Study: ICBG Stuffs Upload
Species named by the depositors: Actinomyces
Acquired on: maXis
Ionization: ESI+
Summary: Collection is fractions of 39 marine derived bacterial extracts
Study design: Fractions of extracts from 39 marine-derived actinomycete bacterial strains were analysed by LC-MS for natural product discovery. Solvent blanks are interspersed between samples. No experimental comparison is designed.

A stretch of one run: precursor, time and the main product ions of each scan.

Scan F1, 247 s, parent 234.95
# | MZ | I
1 | 198.93 | 100
2 | 216.95 | 71
3 | 182.94 | 50
4 | 139.96 | 43
5 | 181.02 | 42
6 | 91.07 | 41
7 | 142.03 | 41
8 | 57.20 | 40
9 | 126.47 | 38
10 | 196.90 | 38
11 | 179.11 | 37
12 | 154.91 | 35
13 | 168.93 | 33
14 | 234.96 | 33
15 | 168.98 | 32
16 | 234.95 | 32
17 | 160.91 | 31
18 | 183.92 | 30
19 | 136.84 | 29
20 | 88.36 | 27
21 | 156.97 | 27
22 | 148.92 | 24
23 | 200.93 | 24
24 | 127.11 | 23
25 | 132.90 | 22
26 | 181.91 | 20
27 | 208.93 | 20
28 | 210.92 | 17
29 | 232.45 | 16
30 | 178.92 | 14
31 | 194.89 | 13
32 | 217.93 | 13
33 | 152.37 | 11
34 | 194.37 | 10
35 | 174.50 | 4

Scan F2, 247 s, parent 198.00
# | MZ | I
1 | 138.95 | 100
2 | 140.96 | 81
3 | 156.97 | 79
4 | 174.98 | 73
5 | 49.08 | 38
6 | 55.30 | 35
7 | 176.99 | 32
8 | 134.94 | 31
9 | 177.01 | 31
10 | 122.94 | 30
11 | 176.90 | 30
12 | 148.94 | 26
13 | 154.98 | 26
14 | 106.99 | 25
15 | 86.99 | 25
16 | 103.95 | 25
17 | 116.94 | 25
18 | 150.95 | 25
19 | 194.94 | 25
20 | 112.06 | 23
21 | 176.96 | 23
22 | 168.97 | 22
23 | 78.88 | 21
24 | 88.04 | 21
25 | 150.91 | 21
26 | 99.83 | 21
27 | 143.39 | 21
28 | 120.96 | 19
29 | 194.98 | 18
30 | 158.99 | 16
31 | 158.97 | 13
32 | 128.95 | 12
33 | 129.40 | 7
34 | 137.45 | 7
35 | 177.10 | 7
36 | 175.59 | 6

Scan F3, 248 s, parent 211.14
# | MZ | I
1 | 124.97 | 100
2 | 97.96 | 50
3 | 133.98 | 49
4 | 106.96 | 44
5 | 138.96 | 40
6 | 136.94 | 40
7 | 152.95 | 32
8 | 134.94 | 26
9 | 135.47 | 26
10 | 87.94 | 25
11 | 134.48 | 24
12 | 96.11 | 24
13 | 142.99 | 24
14 | 188.97 | 23
15 | 138.15 | 23
16 | 168.92 | 23
17 | 156.96 | 22
18 | 194.90 | 22
19 | 150.99 | 21
20 | 175.09 | 20
21 | 204.90 | 20
22 | 122.96 | 20
23 | 97.37 | 20
24 | 104.96 | 20
25 | 115.97 | 20
26 | 116.97 | 20
27 | 154.95 | 20
28 | 164.12 | 20
29 | 98.45 | 19
30 | 116.94 | 19
31 | 154.08 | 19
32 | 186.98 | 19
33 | 127.94 | 18
34 | 91.06 | 18
35 | 113.96 | 18
36 | 120.08 | 18

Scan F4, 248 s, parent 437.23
# | MZ | I
1 | 437.23 | 100
2 | 109.92 | 39
3 | 332.18 | 38
4 | 349.16 | 38
5 | 299.84 | 37
6 | 221.16 | 34
7 | 341.16 | 33
8 | 368.06 | 33
9 | 296.19 | 33
10 | 296.88 | 33
11 | 377.12 | 32
12 | 409.20 | 32
13 | 228.10 | 31
14 | 325.51 | 31
15 | 380.16 | 31
16 | 403.69 | 30
17 | 374.83 | 29
18 | 136.07 | 28
19 | 151.23 | 28
20 | 171.08 | 28
21 | 214.13 | 28
22 | 432.86 | 28
23 | 260.05 | 28
24 | 317.08 | 27
25 | 412.24 | 27
26 | 239.09 | 26
27 | 422.24 | 26
28 | 424.17 | 26
29 | 136.10 | 25
30 | 200.91 | 25
31 | 288.30 | 25
32 | 289.01 | 25
33 | 380.82 | 25
34 | 383.16 | 25
35 | 232.93 | 25
36 | 253.59 | 25

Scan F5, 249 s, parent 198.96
# | MZ | I
1 | 138.95 | 100
2 | 156.97 | 54
3 | 174.98 | 52
4 | 140.95 | 47
5 | 138.97 | 44
6 | 122.95 | 36
7 | 127.96 | 28
8 | 61.48 | 27
9 | 134.94 | 26
10 | 152.95 | 25
11 | 79.29 | 24
12 | 99.73 | 23
13 | 62.03 | 23
14 | 59.22 | 22
15 | 175.99 | 22
16 | 137.54 | 21
17 | 170.96 | 21
18 | 75.18 | 21
19 | 153.95 | 20
20 | 80.26 | 19
21 | 120.95 | 19
22 | 157.97 | 19
23 | 148.68 | 19
24 | 175.01 | 19
25 | 176.98 | 19
26 | 155.96 | 18
27 | 125.02 | 18
28 | 139.95 | 18
29 | 108.72 | 18
30 | 194.91 | 18
31 | 58.36 | 17
32 | 158.96 | 17
33 | 192.98 | 17
34 | 119.90 | 16
35 | 176.44 | 16
36 | 177.98 | 16

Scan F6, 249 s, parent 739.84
# | MZ | I
1 | 189.09 | 100
2 | 393.17 | 33
3 | 266.15 | 32
4 | 269.13 | 29
5 | 190.09 | 28
6 | 186.11 | 28
7 | 336.22 | 27
8 | 685.33 | 27
9 | 629.72 | 26
10 | 435.66 | 26
11 | 590.89 | 26
12 | 167.08 | 25
13 | 290.15 | 25
14 | 127.08 | 25
15 | 414.21 | 25
16 | 493.26 | 25
17 | 532.25 | 25
18 | 575.79 | 25
19 | 584.80 | 25
20 | 145.06 | 24
21 | 191.10 | 24
22 | 391.09 | 24
23 | 503.74 | 24
24 | 550.27 | 24
25 | 375.18 | 23
26 | 429.21 | 23
27 | 570.25 | 23
28 | 139.09 | 23
29 | 251.12 | 23
30 | 81.78 | 22
31 | 188.09 | 22
32 | 251.06 | 22
33 | 601.21 | 22
34 | 293.18 | 21
35 | 416.01 | 21
36 | 439.21 | 21

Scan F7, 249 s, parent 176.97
# | MZ | I
1 | 138.95 | 100
2 | 156.96 | 99
3 | 140.96 | 87
4 | 176.98 | 86
5 | 174.97 | 80
6 | 102.04 | 67
7 | 120.96 | 62
8 | 129.77 | 61
9 | 49.93 | 57
10 | 136.95 | 57
11 | 154.99 | 57
12 | 157.96 | 57
13 | 49.00 | 54
14 | 122.97 | 52
15 | 156.98 | 50
16 | 152.95 | 49
17 | 84.90 | 48
18 | 122.95 | 48
19 | 139.96 | 48
20 | 134.94 | 47
21 | 158.97 | 47
22 | 116.93 | 46
23 | 123.57 | 42
24 | 159.96 | 38
25 | 121.99 | 36
26 | 136.98 | 36
27 | 170.43 | 26
28 | 46.54 | 23
29 | 147.74 | 13

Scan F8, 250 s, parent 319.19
# | MZ | I
1 | 141.07 | 100
2 | 183.09 | 77
3 | 195.11 | 49
4 | 240.14 | 42
5 | 120.08 | 42
6 | 146.06 | 40
7 | 153.14 | 37
8 | 237.14 | 37
9 | 190.62 | 35
10 | 112.09 | 34
11 | 182.11 | 32
12 | 47.68 | 31
13 | 307.89 | 31
14 | 109.08 | 30
15 | 166.07 | 30
16 | 115.09 | 29
17 | 181.09 | 29
18 | 195.14 | 29
19 | 171.16 | 28
20 | 90.54 | 28
21 | 64.31 | 27
22 | 182.61 | 27
23 | 105.22 | 27
24 | 163.12 | 27
25 | 242.90 | 26
26 | 124.11 | 26
27 | 125.07 | 26
28 | 127.08 | 26
29 | 202.13 | 26
30 | 281.17 | 26
31 | 282.16 | 26
32 | 177.40 | 25
33 | 199.15 | 25
34 | 255.16 | 25
35 | 46.69 | 25
36 | 100.09 | 25

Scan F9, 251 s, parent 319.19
# | MZ | I
1 | 195.12 | 100
2 | 114.09 | 72
3 | 120.08 | 67
4 | 113.07 | 64
5 | 110.06 | 53
6 | 116.09 | 46
7 | 137.07 | 46
8 | 190.63 | 45
9 | 191.12 | 42
10 | 122.07 | 40
11 | 141.07 | 40
12 | 131.05 | 40
13 | 153.15 | 40
14 | 128.72 | 39
15 | 152.58 | 39
16 | 106.08 | 38
17 | 169.11 | 38
18 | 138.07 | 37
19 | 169.62 | 37
20 | 93.91 | 37
21 | 142.02 | 37
22 | 224.92 | 37
23 | 280.40 | 37
24 | 99.09 | 36
25 | 142.08 | 36
26 | 183.08 | 36
27 | 208.38 | 36
28 | 287.14 | 35
29 | 110.10 | 35
30 | 196.12 | 35
31 | 232.94 | 35
32 | 60.23 | 34
33 | 208.88 | 34
34 | 240.08 | 34
35 | 281.42 | 34
36 | 128.05 | 33

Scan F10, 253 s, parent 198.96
# | MZ | I
1 | 138.95 | 100
2 | 156.96 | 90
3 | 174.97 | 75
4 | 122.95 | 49
5 | 176.98 | 45
6 | 158.97 | 36
7 | 112.40 | 33
8 | 157.96 | 33
9 | 138.87 | 32
10 | 167.03 | 31
11 | 119.19 | 28
12 | 140.96 | 28
13 | 95.96 | 27
14 | 117.96 | 25
15 | 87.83 | 24
16 | 151.35 | 24
17 | 120.95 | 23
18 | 153.24 | 23
19 | 175.98 | 23
20 | 140.73 | 23
21 | 141.12 | 22
22 | 135.96 | 21
23 | 68.94 | 20
24 | 192.98 | 20
25 | 139.95 | 19
26 | 114.11 | 19
27 | 61.45 | 18
28 | 101.51 | 18
29 | 116.93 | 17
30 | 159.97 | 16
31 | 77.76 | 15
32 | 83.10 | 15
33 | 194.72 | 14
34 | 138.52 | 13
35 | 179.51 | 13
36 | 170.95 | 10

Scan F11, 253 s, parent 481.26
# | MZ | I
1 | 481.26 | 100
2 | 252.11 | 52
3 | 367.16 | 52
4 | 337.12 | 51
5 | 109.08 | 42
6 | 120.08 | 41
7 | 385.82 | 41
8 | 203.11 | 40
9 | 386.19 | 40
10 | 139.36 | 39
11 | 363.26 | 39
12 | 379.14 | 38
13 | 300.40 | 37
14 | 415.23 | 37
15 | 191.12 | 36
16 | 226.12 | 36
17 | 256.65 | 36
18 | 322.38 | 36
19 | 360.37 | 36
20 | 460.87 | 35
21 | 120.10 | 34
22 | 361.61 | 34
23 | 368.90 | 34
24 | 124.07 | 34
25 | 318.15 | 34
26 | 331.10 | 34
27 | 170.10 | 33
28 | 340.12 | 33
29 | 348.18 | 33
30 | 394.34 | 33
31 | 248.09 | 32
32 | 140.92 | 31
33 | 189.08 | 30
34 | 308.94 | 30
35 | 353.88 | 30
36 | 375.85 | 30

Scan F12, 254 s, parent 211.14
# | MZ | I
1 | 97.96 | 100
2 | 133.98 | 45
3 | 152.95 | 42
4 | 115.97 | 41
5 | 194.90 | 36
6 | 142.98 | 32
7 | 154.07 | 30
8 | 126.98 | 28
9 | 98.96 | 25
10 | 124.98 | 25
11 | 138.96 | 25
12 | 107.47 | 24
13 | 155.96 | 24
14 | 164.46 | 24
15 | 143.98 | 23
16 | 172.97 | 23
17 | 116.47 | 22
18 | 143.49 | 22
19 | 155.30 | 22
20 | 134.94 | 21
21 | 153.07 | 21
22 | 75.34 | 21
23 | 136.94 | 21
24 | 106.97 | 20
25 | 137.07 | 20
26 | 176.94 | 20
27 | 99.09 | 20
28 | 149.07 | 20
29 | 120.16 | 19
30 | 156.96 | 19
31 | 114.09 | 19
32 | 134.48 | 18
33 | 148.45 | 17
34 | 104.96 | 16
35 | 135.05 | 16
36 | 90.46 | 16
